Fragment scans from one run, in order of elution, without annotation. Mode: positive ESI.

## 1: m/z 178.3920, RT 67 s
<pre>
158.926; 100%
</pre>

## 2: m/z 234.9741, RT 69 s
<pre>
218.984; 41%
217.070; 51%
214.997; 29%
207.050; 50%
203.084; 76%
191.108; 65%
189.947; 31%
189.081; 75%
185.104; 32%
176.128; 32%
175.051; 48%
159.107; 100%
147.146; 36%
131.023; 28%
</pre>

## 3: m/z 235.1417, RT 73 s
<pre>
216.030; 30%
206.967; 37%
203.116; 62%
191.096; 89%
189.075; 62%
185.148; 46%
176.075; 35%
175.080; 51%
173.095; 26%
161.052; 28%
159.147; 100%
157.080; 54%
147.078; 51%
131.168; 28%
</pre>

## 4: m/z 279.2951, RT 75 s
<pre>
261.127; 47%
260.071; 26%
259.092; 46%
238.043; 20%
219.988; 37%
219.031; 100%
209.166; 26%
208.073; 57%
181.069; 37%
177.037; 19%
164.084; 23%
149.006; 23%
145.110; 28%
135.137; 22%
</pre>

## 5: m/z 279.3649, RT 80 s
<pre>
269.180; 13%
262.043; 16%
261.080; 40%
259.177; 18%
233.070; 15%
220.045; 13%
219.035; 100%
208.078; 66%
206.966; 13%
204.998; 15%
181.043; 40%
177.095; 23%
149.053; 47%
135.110; 32%
</pre>

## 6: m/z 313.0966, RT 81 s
<pre>
311.088; 20%
299.897; 21%
296.960; 30%
295.103; 53%
294.072; 100%
293.034; 57%
285.815; 20%
268.995; 20%
268.093; 21%
257.186; 33%
220.099; 29%
219.050; 65%
172.116; 22%
123.136; 40%
</pre>

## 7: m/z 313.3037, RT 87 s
<pre>
309.085; 33%
298.986; 40%
296.281; 45%
295.103; 86%
294.341; 35%
294.067; 100%
293.144; 93%
257.261; 89%
253.103; 50%
251.137; 33%
244.050; 37%
219.138; 41%
189.071; 44%
175.044; 54%
</pre>

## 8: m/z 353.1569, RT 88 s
<pre>
336.065; 7%
335.136; 27%
334.092; 45%
333.043; 9%
322.948; 5%
321.048; 5%
320.077; 7%
310.084; 5%
309.254; 7%
307.099; 100%
288.066; 8%
219.013; 20%
215.048; 4%
190.060; 4%
</pre>

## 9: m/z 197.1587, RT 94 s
<pre>
178.108; 27%
177.090; 100%
174.966; 36%
167.073; 90%
153.033; 19%
135.101; 32%
133.115; 29%
</pre>

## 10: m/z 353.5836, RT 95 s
<pre>
336.998; 6%
336.172; 9%
335.801; 5%
335.028; 15%
334.220; 7%
334.084; 42%
333.732; 6%
315.964; 8%
308.126; 15%
307.099; 100%
279.212; 5%
242.038; 6%
218.989; 22%
212.033; 6%
</pre>

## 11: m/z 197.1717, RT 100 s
<pre>
179.090; 40%
177.141; 51%
176.842; 100%
172.897; 65%
169.022; 91%
167.928; 48%
158.959; 65%
153.959; 56%
135.062; 57%
133.072; 86%
</pre>

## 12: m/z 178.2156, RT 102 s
<pre>
158.952; 100%
157.980; 11%
</pre>

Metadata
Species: Fungi
MS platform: amaZon X
Preparation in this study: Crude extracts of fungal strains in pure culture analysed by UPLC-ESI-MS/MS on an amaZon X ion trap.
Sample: material: crude extract of pure fungal culture; method: UPLC-ESI-MS/MS, amaZon X; setting: root endosphere isolate
Data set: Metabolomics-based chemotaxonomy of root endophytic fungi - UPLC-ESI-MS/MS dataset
